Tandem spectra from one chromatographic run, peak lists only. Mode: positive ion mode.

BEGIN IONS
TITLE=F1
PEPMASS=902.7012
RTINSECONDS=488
184.0741 26
654.6182 1
778.6140 4
797.6958 1
815.7045 100
837.6832 8
841.7177 12
843.6158 2
873.7562 17
902.7012 87
END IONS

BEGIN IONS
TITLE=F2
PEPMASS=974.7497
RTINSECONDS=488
184.0734 10
632.6351 5
815.7043 21
837.6801 2
841.7147 2
873.7572 4
902.6990 53
904.7188 100
956.7437 5
974.7516 11
END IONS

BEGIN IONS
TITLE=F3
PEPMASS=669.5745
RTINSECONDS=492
59.0626 15
236.2392 5
250.2532 4
282.2804 4
572.5840 5
590.5880 62
605.5449 24
608.5980 15
622.6138 39
640.6208 100
END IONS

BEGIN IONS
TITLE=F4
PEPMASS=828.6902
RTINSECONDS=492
184.0729 14
264.2677 3
590.5889 3
622.6170 2
630.6192 7
640.6271 5
648.6299 8
669.5530 18
810.6836 22
828.6876 100
END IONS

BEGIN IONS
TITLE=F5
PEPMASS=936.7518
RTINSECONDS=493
184.0733 3
695.6316 1
717.6144 4
841.6052 24
851.7025 2
852.6907 9
878.7066 29
900.6854 100
END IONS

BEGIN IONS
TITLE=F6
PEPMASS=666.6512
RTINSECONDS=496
355.2845 28
383.3157 22
411.3482 23
439.3778 13
467.4097 17
591.5366 12
593.5464 15
628.5474 100
631.5645 47
648.6263 21
END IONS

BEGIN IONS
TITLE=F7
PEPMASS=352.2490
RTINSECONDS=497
74.0973 12
115.0747 1
149.0224 13
301.1417 100
335.2060 1
END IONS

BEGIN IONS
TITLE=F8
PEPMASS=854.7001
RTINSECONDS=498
184.0724 13
668.6253 11
792.6246 21
834.6805 75
851.6113 1
851.6939 97
854.7001 100
END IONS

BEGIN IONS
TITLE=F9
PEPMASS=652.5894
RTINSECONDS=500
262.2527 38
264.2682 6
280.2627 6
579.5357 23
598.5898 9
614.5719 6
616.6042 100
617.5497 15
634.5103 6
634.6116 51
END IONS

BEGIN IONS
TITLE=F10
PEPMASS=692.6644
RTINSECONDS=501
59.0624 5
301.1424 5
302.1465 4
413.2669 10
414.2704 14
616.6050 11
617.5520 5
634.6192 8
656.5978 100
692.6669 36
END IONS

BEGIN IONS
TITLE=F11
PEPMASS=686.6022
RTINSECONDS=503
149.0226 7
279.1589 6
391.2847 14
617.6149 5
619.5294 100
635.4991 7
637.6390 14
651.5522 6
655.5739 14
655.6426 36
END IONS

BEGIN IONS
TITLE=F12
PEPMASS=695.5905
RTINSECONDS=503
149.0230 14
279.1611 10
391.2882 19
580.5391 95
619.5262 100
637.6385 12
651.5582 8
655.5733 10
655.6392 37
686.5683 62
END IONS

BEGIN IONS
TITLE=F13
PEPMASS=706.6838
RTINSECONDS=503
59.0625 18
391.2852 4
580.5393 42
619.5262 22
637.6359 3
655.5884 4
655.6478 6
686.5799 11
695.5505 17
706.6849 100
END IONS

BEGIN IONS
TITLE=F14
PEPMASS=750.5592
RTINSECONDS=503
88.1121 5
580.5400 21
619.5319 12
630.6204 4
637.6201 2
655.6373 6
686.5759 4
695.5534 11
706.6853 100
750.5612 36
END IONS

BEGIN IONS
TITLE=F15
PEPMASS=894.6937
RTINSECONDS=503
184.0724 17
413.2659 46
580.5410 20
619.5223 10
655.6336 5
706.6829 86
750.5569 52
803.5527 13
803.6815 24
894.7012 100
END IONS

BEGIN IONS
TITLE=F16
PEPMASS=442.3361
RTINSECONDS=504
143.1543 8
165.0900 31
175.1317 12
302.1454 9
367.2690 35
384.3323 19
425.3218 11
429.2407 18
429.3748 100
442.3356 21
END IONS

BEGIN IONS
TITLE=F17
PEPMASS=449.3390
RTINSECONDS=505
59.0626 100
165.0902 11
367.2649 11
384.2901 5
384.3269 5
425.3146 8
429.2684 5
429.3722 40
442.3358 9
449.3369 28
END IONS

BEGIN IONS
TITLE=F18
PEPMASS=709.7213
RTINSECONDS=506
88.1131 33
301.1422 29
413.2688 92
630.6129 17
654.6404 16
663.4569 14
680.5861 27
680.6639 100
691.4218 21
709.7178 80
END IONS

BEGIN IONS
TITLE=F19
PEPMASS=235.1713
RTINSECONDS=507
57.0718 15
57.0755 11
133.0986 5
179.1086 37
235.1691 100
END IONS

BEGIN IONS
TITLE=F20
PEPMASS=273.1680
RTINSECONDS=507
59.0614 4
177.0468 6
179.1077 10
235.1715 50
243.1277 7
255.2066 4
256.2594 5
261.1063 3
261.1278 14
273.1641 100
END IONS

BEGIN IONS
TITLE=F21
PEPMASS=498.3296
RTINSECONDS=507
203.1290 15
235.1737 36
273.1700 87
409.2631 14
409.2857 25
426.2725 22
426.3025 46
475.3159 12
492.4134 42
498.3354 100
END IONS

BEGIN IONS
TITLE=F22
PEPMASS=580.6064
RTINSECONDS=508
264.2682 24
273.1701 5
294.2815 5
301.1412 14
302.1436 13
492.4028 5
498.3314 11
516.5183 20
534.5243 100
580.6003 11
END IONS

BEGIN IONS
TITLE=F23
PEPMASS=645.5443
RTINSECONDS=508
262.2535 1
264.2682 5
282.2779 1
534.5251 1
580.5397 1
605.5533 16
612.6068 1
630.6180 13
643.4902 1
645.5490 100
END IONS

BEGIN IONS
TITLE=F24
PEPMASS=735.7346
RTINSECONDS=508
88.1123 6
161.1334 3
277.2170 3
295.2273 5
369.3526 100
645.5500 9
663.5741 11
670.6104 33
698.6088 56
735.7406 9
END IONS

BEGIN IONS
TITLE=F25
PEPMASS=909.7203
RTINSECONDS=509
369.3517 30
630.6250 2
645.5372 1
645.5786 2
663.5767 5
670.6058 13
698.6112 24
735.5644 7
735.7405 9
909.7194 100
END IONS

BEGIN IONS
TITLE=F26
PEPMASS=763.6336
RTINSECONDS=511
59.0631 4
335.2207 4
359.2177 5
369.3507 5
370.3568 6
631.5693 16
703.5621 89
727.5637 64
739.6327 100
763.6275 24
END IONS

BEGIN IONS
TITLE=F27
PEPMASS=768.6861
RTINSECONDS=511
184.0722 5
282.2820 6
369.3478 6
370.3620 5
631.5645 15
703.5621 92
727.5673 70
739.6327 100
763.6299 52
768.6957 17
END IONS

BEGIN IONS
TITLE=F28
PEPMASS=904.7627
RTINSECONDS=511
184.0723 54
575.5033 21
613.4839 21
703.5594 54
727.5692 37
739.6318 64
763.6215 26
804.5452 27
804.6828 100
869.7173 45
END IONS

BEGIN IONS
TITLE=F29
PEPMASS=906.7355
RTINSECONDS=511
184.0725 17
575.5016 5
613.4803 6
628.6022 6
703.5660 7
739.6398 8
804.6763 12
869.7210 6
904.7309 81
906.7309 100
END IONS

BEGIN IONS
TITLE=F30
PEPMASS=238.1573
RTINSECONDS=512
57.0350 19
59.0509 100
84.0835 59
87.0444 46
134.1117 25
137.0411 19
175.1295 15
196.1498 15
196.9205 23
221.1354 61
END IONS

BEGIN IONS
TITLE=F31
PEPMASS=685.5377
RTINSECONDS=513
266.2840 5
327.2900 5
341.3032 6
413.2681 10
588.6086 13
593.5499 25
606.6193 41
628.4345 4
628.6000 100
685.5462 21
END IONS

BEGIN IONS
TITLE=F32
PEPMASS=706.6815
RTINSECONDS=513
59.0627 12
407.3156 5
409.3309 6
411.3480 4
606.6211 7
628.6012 15
685.4362 5
685.5432 8
685.6324 58
706.6830 100
END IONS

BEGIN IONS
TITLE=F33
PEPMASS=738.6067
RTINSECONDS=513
369.3535 8
407.3158 4
409.3309 6
601.5151 4
628.6009 6
630.6215 4
685.6323 26
706.5986 32
706.6844 100
738.6129 11
END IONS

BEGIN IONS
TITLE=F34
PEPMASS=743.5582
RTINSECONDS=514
369.3538 18
537.3965 6
577.4205 5
628.6047 6
685.6385 28
706.6002 33
706.6827 100
738.6078 31
738.7549 12
743.5612 40
END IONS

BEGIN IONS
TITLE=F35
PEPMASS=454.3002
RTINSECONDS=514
59.0528 5
87.0504 11
88.1133 9
101.0618 18
101.0732 4
129.0521 3
129.0874 6
175.1319 2
301.1395 16
413.2670 100
END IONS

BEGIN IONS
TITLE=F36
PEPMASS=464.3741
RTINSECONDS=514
74.0972 47
217.1472 6
301.1452 17
413.2694 100
413.3015 7
437.4445 6
454.2944 47
454.3102 11
454.3459 9
464.3802 18
END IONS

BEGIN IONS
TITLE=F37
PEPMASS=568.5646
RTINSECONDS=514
283.2706 6
284.2902 9
311.2970 17
413.2681 49
454.2938 13
464.3187 3
464.3600 3
464.3780 6
464.4731 5
568.5616 100
END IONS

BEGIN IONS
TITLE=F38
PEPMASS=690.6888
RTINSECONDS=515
59.0630 3
264.2688 25
278.2841 4
588.6063 3
600.6163 5
606.6223 17
618.6163 89
624.6265 22
636.6323 18
684.6253 100
END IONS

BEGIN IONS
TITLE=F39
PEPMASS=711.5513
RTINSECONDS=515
88.1136 2
264.2679 5
600.6137 3
606.6160 6
618.6181 32
624.6240 7
636.6291 7
684.6292 37
690.6389 100
711.5585 18
END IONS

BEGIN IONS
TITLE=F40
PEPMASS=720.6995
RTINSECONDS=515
59.0622 4
264.2697 4
606.6252 5
618.6187 26
624.6292 6
636.6285 6
684.6255 32
690.6354 100
711.5595 29
720.7045 17
END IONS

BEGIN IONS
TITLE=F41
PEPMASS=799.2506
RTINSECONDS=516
184.0731 33
579.5314 11
618.6180 23
684.6315 24
690.6395 71
711.5552 23
720.5619 12
720.7038 15
758.2267 40
758.5679 100
END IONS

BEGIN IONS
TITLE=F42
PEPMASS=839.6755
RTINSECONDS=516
184.0718 13
618.6247 16
684.6320 18
690.6359 48
711.5551 19
720.6849 10
758.2258 26
758.5717 66
799.6709 24
839.6730 100
END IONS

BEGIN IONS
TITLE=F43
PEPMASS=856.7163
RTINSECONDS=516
184.0724 34
684.6292 2
690.6428 6
758.2224 4
758.5683 9
799.6436 2
838.7075 2
839.6686 29
843.7363 100
856.7173 72
END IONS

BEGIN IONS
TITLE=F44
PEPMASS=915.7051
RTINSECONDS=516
184.0724 10
690.6388 2
758.5675 4
838.7092 2
839.6776 12
843.7346 43
856.6086 1
856.6463 2
856.7205 53
915.7073 100
END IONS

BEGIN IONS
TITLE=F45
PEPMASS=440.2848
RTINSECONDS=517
59.0519 9
87.0453 11
101.0579 4
115.0734 8
143.1157 23
143.1533 100
173.1112 4
198.9807 6
203.1225 3
423.2598 5
END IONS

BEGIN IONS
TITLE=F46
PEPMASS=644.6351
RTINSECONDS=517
143.1528 28
175.1297 7
198.9912 6
203.1251 7
264.2626 19
278.2821 8
440.2985 47
440.3301 11
440.3820 14
644.6351 100
END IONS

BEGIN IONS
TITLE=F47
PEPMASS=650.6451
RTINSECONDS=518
264.2672 8
284.2937 7
440.2988 12
614.6247 4
632.6302 52
644.4962 4
644.6308 35
646.4465 32
646.6080 100
650.6423 92
END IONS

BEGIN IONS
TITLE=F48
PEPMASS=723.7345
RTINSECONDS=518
88.1121 20
369.3506 6
370.3546 7
579.5349 97
618.6162 10
658.6094 35
688.6193 12
694.5402 18
694.6849 100
723.7331 52
END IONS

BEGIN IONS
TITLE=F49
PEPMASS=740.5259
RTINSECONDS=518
59.0624 13
369.3524 11
370.3558 12
579.5350 85
618.6231 14
658.6113 55
694.5421 15
694.6812 100
723.6061 11
723.7332 72
END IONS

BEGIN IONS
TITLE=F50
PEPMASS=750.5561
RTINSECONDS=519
88.1119 9
282.2755 7
370.3579 6
579.5359 37
658.6157 36
694.5495 7
694.6825 50
723.7379 39
740.6391 100
750.5601 69
END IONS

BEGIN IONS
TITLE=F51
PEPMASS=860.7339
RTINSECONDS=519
547.4724 8
579.5345 28
597.4861 13
658.6136 29
694.6836 35
723.7347 29
740.6375 82
750.5609 90
825.6979 100
860.7228 65
END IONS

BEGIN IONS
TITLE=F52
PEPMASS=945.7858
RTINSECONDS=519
579.5363 12
597.4869 13
658.6141 15
694.6800 19
723.7303 16
740.6393 37
750.5625 41
825.6970 100
860.7304 46
945.7765 62
END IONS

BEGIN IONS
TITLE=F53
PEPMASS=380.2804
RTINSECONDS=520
60.0826 3
102.1282 100
149.0230 19
150.0262 22
151.0279 29
205.0880 2
206.0923 2
207.0931 5
281.1697 3
380.2810 6
END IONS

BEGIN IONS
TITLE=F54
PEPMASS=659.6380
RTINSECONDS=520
264.2695 5
383.3175 31
411.3463 29
439.3792 95
467.4066 31
495.4397 24
523.4697 4
600.6076 5
618.6203 52
656.5836 100
END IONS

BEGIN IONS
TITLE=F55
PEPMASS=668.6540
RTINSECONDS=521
439.3836 6
618.6228 5
648.6286 9
650.6421 12
656.5892 7
659.6137 100
661.5421 75
661.6239 11
666.6571 3
668.6447 53
END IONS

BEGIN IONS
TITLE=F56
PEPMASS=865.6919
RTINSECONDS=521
333.2010 8
650.6464 4
659.6208 14
661.5342 10
668.6467 13
701.5467 99
726.5554 10
726.6314 3
726.6665 6
865.6921 100
END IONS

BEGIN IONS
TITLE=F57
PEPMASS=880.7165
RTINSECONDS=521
184.0727 14
589.4844 3
659.6176 5
661.5372 4
668.6534 3
701.5488 31
726.5541 3
726.6487 2
865.6929 59
880.7189 100
END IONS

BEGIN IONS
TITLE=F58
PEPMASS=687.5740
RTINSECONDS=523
149.0228 25
167.0339 3
279.1606 6
369.3564 3
391.2847 19
392.2863 4
645.4431 100
645.5559 4
645.5811 2
645.6177 7
END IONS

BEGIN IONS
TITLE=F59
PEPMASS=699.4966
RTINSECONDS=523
369.3519 36
370.3553 55
391.2861 11
579.5365 7
601.5154 8
645.4413 69
664.5745 8
687.5565 100
687.6344 13
699.4935 46
END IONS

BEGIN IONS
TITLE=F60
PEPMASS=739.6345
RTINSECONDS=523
59.0625 15
335.2198 3
359.2211 7
369.3546 13
687.5536 4
703.5653 87
722.5093 11
722.6116 3
727.5637 82
739.6319 100
END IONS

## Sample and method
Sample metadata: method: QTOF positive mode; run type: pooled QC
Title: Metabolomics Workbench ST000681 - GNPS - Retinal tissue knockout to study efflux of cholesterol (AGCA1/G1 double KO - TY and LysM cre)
